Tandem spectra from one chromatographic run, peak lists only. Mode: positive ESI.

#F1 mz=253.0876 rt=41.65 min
strong (>30%): 192.983 195.105 210.970 235.235
medium (5-30%): 59.052 125.117 138.138 169.035 175.069 196.203 207.262 217.177 233.236 236.251
weak (<5%): 123.053 165.080 181.161

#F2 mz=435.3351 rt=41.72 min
strong (>30%): 126.990 277.084 417.328
medium (5-30%): 85.015 99.112 128.075 141.056 142.046 275.189 276.140 290.139 291.099 294.151 295.148 308.152 309.227 322.900 369.369 375.174 377.268 399.434 418.353

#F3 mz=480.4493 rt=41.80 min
strong (>30%): 462.401 463.342
medium (5-30%): 140.097 338.256 339.375 342.144 354.323 393.405 395.006 395.996 404.674 420.414 421.229 422.188 423.107 435.348 436.455 437.249 438.337 439.362 445.462 464.446

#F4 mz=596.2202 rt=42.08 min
strong (>30%): 519.161 579.498
medium (5-30%): 503.057 577.759 578.559

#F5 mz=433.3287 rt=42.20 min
strong (>30%): 85.038 127.000 141.047 275.059 289.063 293.135 307.128
medium (5-30%): 99.057 148.912
weak (<5%): 415.295

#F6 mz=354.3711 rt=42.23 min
strong (>30%): 102.990 175.098 337.351
medium (5-30%): 267.044 284.796 295.307 319.381 336.325
weak (<5%): 280.198 296.293

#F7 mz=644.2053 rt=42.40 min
strong (>30%): 357.061 373.185 595.181
medium (5-30%): 223.044 355.082 356.092 371.102 372.132 445.084 447.126 579.290 594.095 609.456 626.637
weak (<5%): 446.116 459.381 608.767 625.617 627.523

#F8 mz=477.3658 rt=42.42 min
strong (>30%): 128.954 142.085 267.128 296.834 444.979 464.287

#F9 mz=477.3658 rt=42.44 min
strong (>30%): 459.437 460.409
medium (5-30%): 359.270 386.188 392.299 417.382 419.361 420.344 431.406 432.745 435.298 441.429 458.740
weak (<5%): 207.048 239.035 333.404 357.342 371.213 405.406 421.434 461.275

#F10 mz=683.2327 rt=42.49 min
strong (>30%): 264.268
medium (5-30%): 252.268 265.271 282.278

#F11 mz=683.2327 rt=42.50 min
strong (>30%): 264.219 502.527 503.562 520.575
medium (5-30%): 265.231 490.574 504.530 521.549 665.551 666.422
weak (<5%): 491.568 625.448 639.259

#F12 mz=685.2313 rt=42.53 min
strong (>30%): 429.172 430.052 667.493 668.593
medium (5-30%): 264.318 265.273 342.052 355.065 439.304 503.655 504.578 505.600 521.588 522.844 524.153 600.954 626.509 627.524 634.284 640.779 666.715 673.824

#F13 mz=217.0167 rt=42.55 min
strong (>30%): 154.987 157.008 173.022 199.025
medium (5-30%): 111.027 147.105 157.954 160.977 175.102 176.025
weak (<5%): 115.035

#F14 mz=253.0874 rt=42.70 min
strong (>30%): 192.938 195.012 211.037 235.135
medium (5-30%): 59.034 138.102 169.022 178.133 179.119 194.113 196.158 207.164 217.256 236.201
weak (<5%): 141.093 175.056 181.166

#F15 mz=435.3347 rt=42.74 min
strong (>30%): 127.030 141.040 142.043 276.123 277.210 290.160 291.181 417.337
medium (5-30%): 86.070 128.004 275.135 289.200 293.216 294.259 295.186 309.268 322.946 369.433 377.431 391.435 399.443 418.416

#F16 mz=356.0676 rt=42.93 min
strong (>30%): 356.069
medium (5-30%): 266.998 267.998 285.009 286.009
weak (<5%): 340.038

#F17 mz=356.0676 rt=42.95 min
strong (>30%): 267.007 268.014
medium (5-30%): 269.028 270.121 271.004 285.075 286.130 338.389 339.129 340.170
weak (<5%): 296.201

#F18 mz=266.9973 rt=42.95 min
strong (>30%): 223.978 224.978
medium (5-30%): 169.085 227.925 237.921 248.245

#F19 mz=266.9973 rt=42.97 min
strong (>30%): 248.271 249.191
medium (5-30%): 110.945 123.006 125.071 153.125 155.116 163.094 164.899 167.179 169.097 178.062 193.212 203.198 207.209 209.057 210.226 211.121 221.225 225.147 231.189 250.215

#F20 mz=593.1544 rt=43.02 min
strong (>30%): 104.107
medium (5-30%): 105.109 184.073
weak (<5%): 128.953 359.870

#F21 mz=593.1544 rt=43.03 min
strong (>30%): 355.107 533.417 535.225 574.547 575.474 576.636 584.841
medium (5-30%): 251.151 458.913 463.475 465.539 493.424 507.908 509.104 511.014 515.609 516.525 522.273 531.597 532.550 551.535 560.803

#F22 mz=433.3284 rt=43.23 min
strong (>30%): 85.066 127.008 141.022 275.038 289.042 293.112
medium (5-30%): 99.023 148.919 307.162
weak (<5%): 415.307

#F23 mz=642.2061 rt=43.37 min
strong (>30%): 355.026 371.108 445.043 593.134 624.359 625.422
medium (5-30%): 222.993 525.551 538.318 556.947 558.019 577.137 582.453 583.937 585.117 606.527 607.303 633.349
weak (<5%): 259.194 261.171 426.248 630.439

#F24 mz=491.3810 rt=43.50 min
strong (>30%): 473.447 474.334
medium (5-30%): 403.219 406.166 407.178 419.381 431.467 446.696 447.436 449.422 455.453
weak (<5%): 195.138 309.159 335.403 357.356 409.162 427.284 429.280 432.380 450.366 463.503

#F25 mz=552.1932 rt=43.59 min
strong (>30%): 533.559 534.507 535.468
medium (5-30%): 135.102 237.230 238.288 239.272 295.320 296.352 313.392 315.674 335.248 431.345 466.880 467.803 478.262 494.475 496.473 508.461 517.453 527.028 543.887

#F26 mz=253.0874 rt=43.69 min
strong (>30%): 192.995 195.079 196.193 211.053 235.213
medium (5-30%): 59.088 123.061 138.120 151.158 152.871 168.938 175.121 177.000 178.155 183.116 194.091 207.165 210.127 217.130 225.156 236.191
weak (<5%): 165.112

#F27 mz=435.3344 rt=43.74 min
strong (>30%): 85.065 126.960 141.050 276.121 277.185 290.189 291.196 322.914 417.336
medium (5-30%): 128.054 142.084 143.084 148.930 275.056 289.135 294.009 295.247 309.220 369.435 375.384 377.290 418.320

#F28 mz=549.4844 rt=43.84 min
strong (>30%): 531.436 549.491
medium (5-30%): 219.208 237.197 239.218 313.258 453.115 489.459 513.563 532.481 540.709
weak (<5%): 121.072 293.255 399.194 409.312 475.512 477.403 491.028 491.715 503.393 505.542 541.477

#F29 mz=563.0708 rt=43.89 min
strong (>30%): 475.024 545.532
medium (5-30%): 221.107 281.160 341.027 401.032 478.029 491.525 503.522 519.003 527.601 528.546 544.588 546.683
weak (<5%): 502.509 504.474 505.288 526.533

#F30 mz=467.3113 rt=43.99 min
strong (>30%): 329.272 449.419 450.442
medium (5-30%): 225.230 239.145 267.228 325.333 327.205 330.238 341.320 377.389 381.921 383.094 389.275 393.475 394.458 395.486 406.823 409.069 431.458 448.522 458.880

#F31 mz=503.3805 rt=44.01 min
strong (>30%): 485.412 486.401
medium (5-30%): 281.120 287.049 361.310 365.181 369.296 377.196 382.384 391.273 415.186 416.469 418.122 442.811 443.536 445.278 459.351 467.259 475.675 487.561 494.780 501.436

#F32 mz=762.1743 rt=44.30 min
strong (>30%): 183.988 711.161 727.095
medium (5-30%): 184.952 577.555 744.694

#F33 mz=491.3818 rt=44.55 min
strong (>30%): 473.482
medium (5-30%): 123.072 154.974 403.161 405.863 409.249 419.331 431.197 433.376 445.489 446.732 449.482 455.115 474.465 483.346
weak (<5%): 204.255 219.189 400.853 415.381 417.444 461.430 486.053

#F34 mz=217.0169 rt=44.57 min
strong (>30%): 155.082 157.139 173.085 199.147
medium (5-30%): 111.099 115.100 129.041 175.223
weak (<5%): 147.086 158.043 176.037

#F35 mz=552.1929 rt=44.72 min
strong (>30%): 371.101 445.170
medium (5-30%): 221.074 355.149 470.445 534.519 535.560

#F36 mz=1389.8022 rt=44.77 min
strong (>30%): 512.245 772.128 796.054 1063.021 1168.539 1230.557 1263.893 1268.222 1277.814 1304.633 1327.807 1343.316 1347.468 1360.565 1371.398 1372.142
medium (5-30%): 528.403 1045.725 1058.252 1134.137 1243.841 1346.010

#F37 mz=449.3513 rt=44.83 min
strong (>30%): 85.037 141.059 142.068 290.133 291.222 308.201 309.209 431.367
medium (5-30%): 83.100 86.090 99.068 100.119 143.133 148.999 151.004 167.047 168.023 289.006 307.177 389.302 432.385 433.197

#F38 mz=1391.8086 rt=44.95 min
strong (>30%): 512.373 1082.834 1171.039 1230.028 1245.948 1349.130 1373.833
medium (5-30%): 366.158 513.226 527.018 717.555 775.257 805.177 1079.913 1128.731 1246.906 1250.815 1276.462 1303.733 1307.457 1361.922 1370.411

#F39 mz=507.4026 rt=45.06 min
strong (>30%): 489.465
medium (5-30%): 225.088 253.236 409.345 419.479 447.435 448.453 449.504 471.287 477.192 488.492 490.521
weak (<5%): 223.219 387.330 424.893 463.496

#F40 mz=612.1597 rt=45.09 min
strong (>30%): 147.065 149.044 281.050 355.069 400.983 475.002
medium (5-30%): 167.055 207.032 221.084 223.063 225.042 299.061 341.017 359.027 418.994 458.971
weak (<5%): 266.998

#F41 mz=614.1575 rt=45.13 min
strong (>30%): 147.065 149.044 402.981 476.999
medium (5-30%): 149.062 150.043 151.041 221.084 223.064 281.050 282.051 283.047 299.060 343.015 355.068 356.069 357.066 400.983 401.983 420.991 460.970 476.002

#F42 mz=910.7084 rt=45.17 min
strong (>30%): 283.297 469.444 572.539 650.707 655.800 711.851 723.820 790.703 800.511 823.610 824.651 826.366 829.778 850.670 851.605 853.555 857.659 878.714 879.716 883.704 892.802 893.770

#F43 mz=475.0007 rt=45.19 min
strong (>30%): 419.296 457.411 459.024
medium (5-30%): 233.141 363.290 391.146 415.344 417.352 418.292 433.405 456.435 458.346 460.081 466.094
weak (<5%): 191.150 235.287 238.153 273.886 388.292 416.282 463.041

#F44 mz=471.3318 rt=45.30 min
strong (>30%): 329.171 330.175 471.333
medium (5-30%): 171.005 172.008 189.015 331.177

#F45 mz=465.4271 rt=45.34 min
strong (>30%): 375.357 393.354
medium (5-30%): 411.369 447.435

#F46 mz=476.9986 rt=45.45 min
strong (>30%): 459.423
medium (5-30%): 416.448 417.291 441.463 458.439 460.305 461.111
weak (<5%): 418.408 430.749 431.515 468.130

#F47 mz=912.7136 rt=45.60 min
strong (>30%): 650.654 825.574 826.797 827.585 884.088 894.729 895.677
medium (5-30%): 255.248 469.385 534.117 555.319 630.498 632.607 653.779 670.615 701.512 713.678 811.449 828.477 868.691 876.324 902.213

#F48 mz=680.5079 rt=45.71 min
strong (>30%): 184.073
medium (5-30%): 185.076 186.077

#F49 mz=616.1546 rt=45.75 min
strong (>30%): 567.088 598.970
medium (5-30%): 479.073 583.062 597.567
weak (<5%): 476.899 553.530 599.691

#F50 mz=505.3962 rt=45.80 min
strong (>30%): 487.474 497.009
medium (5-30%): 123.147 249.265 260.133 321.364 329.216 363.199 380.393 403.174 407.422 421.133 443.433 445.252 446.535 447.377 448.441 459.534 469.503 488.435 497.767
weak (<5%): 417.183

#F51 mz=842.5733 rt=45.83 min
strong (>30%): 262.235 393.148 463.361 518.668 657.775 782.777 783.667 784.635 824.833
medium (5-30%): 183.982 394.310 512.376 586.469 643.793 650.561 657.107 680.647 741.594 757.931 798.216 799.645 825.749

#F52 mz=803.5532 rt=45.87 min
strong (>30%): 219.110 220.091 786.505
medium (5-30%): 203.066 221.086 729.668 730.573 785.506
weak (<5%): 204.078

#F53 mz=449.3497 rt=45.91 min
strong (>30%): 85.044 140.998 142.050 289.249 290.162 291.120 308.149 309.165
medium (5-30%): 86.045 98.995 100.010 143.057 149.024 150.002 307.116 431.398
weak (<5%): 389.323

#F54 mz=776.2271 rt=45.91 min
strong (>30%): 184.073 355.069
medium (5-30%): 185.077 223.063 266.999 281.050 285.010 299.061 341.017 359.027
weak (<5%): 429.087

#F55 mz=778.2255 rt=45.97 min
strong (>30%): 184.073
medium (5-30%): 149.045 223.063 266.998 281.050 282.050 283.046 299.060 341.016 342.017 343.014 355.069 356.069 357.066
weak (<5%): 285.008 359.027

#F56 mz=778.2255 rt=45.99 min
strong (>30%): 505.171 743.109
medium (5-30%): 281.043 282.025 283.017 297.060 299.030 355.094 356.107 357.083 371.113 372.103 373.106 429.140 430.140 431.111 445.149 446.196 447.136 503.138 504.176 521.189

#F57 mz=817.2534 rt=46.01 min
strong (>30%): 184.119 799.707
medium (5-30%): 220.189 441.519 461.303 463.254 593.591 632.648 645.520 649.856 675.756 676.765 687.695 719.577 731.998 740.537 757.611 759.639 766.085 782.022 800.807 810.036

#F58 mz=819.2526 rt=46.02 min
strong (>30%): 183.929 463.392 634.592 647.805 734.630 758.766 759.517 801.731 802.775
medium (5-30%): 207.006 253.173 464.263 481.223 515.696 539.289 540.420 657.663 665.920 675.547 687.247 700.277 732.869

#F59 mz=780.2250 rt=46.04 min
strong (>30%): 184.073 227.200 255.231
medium (5-30%): 185.076 223.063 268.996 281.050 283.048 341.015 342.019 343.015 355.069 356.070 357.068 358.066 359.064
weak (<5%): 149.044 225.057 345.015 361.027

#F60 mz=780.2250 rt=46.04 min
strong (>30%): 745.157
medium (5-30%): 227.099 255.164 281.051 282.999 357.009 371.075 372.095 373.071 374.089 431.086 432.074 433.074 446.146 447.086 448.096 449.126 505.129 506.099 507.080 521.147 744.424

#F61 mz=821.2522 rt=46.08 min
strong (>30%): 459.306 483.353 627.154 723.673 761.482 803.732 805.200
medium (5-30%): 184.020 304.186 339.253 363.276 457.383 672.733 701.630 720.714 733.616 734.550 762.609 785.589 802.937 806.452 812.494

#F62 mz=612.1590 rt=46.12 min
strong (>30%): 223.063 281.050 299.060 311.293 355.069
medium (5-30%): 149.045 207.031 225.042 266.998 285.009 297.081

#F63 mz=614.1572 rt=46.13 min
strong (>30%): 223.063 281.050 283.048 355.069 356.070 357.066
medium (5-30%): 149.045 207.032 224.064 225.057 226.043 267.001 282.050 299.060 300.061 301.059 311.294 312.297
weak (<5%): 301.103 340.073 350.378 384.840

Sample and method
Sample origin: Homo sapiens
Mass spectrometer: LTQ Orbitrap Velos
Method: lipidomics, positive mode
Treatment: MERS-CoV delta4b mutant infection
Time: 7 hours
Material: Calu-3 2B4 cells
Data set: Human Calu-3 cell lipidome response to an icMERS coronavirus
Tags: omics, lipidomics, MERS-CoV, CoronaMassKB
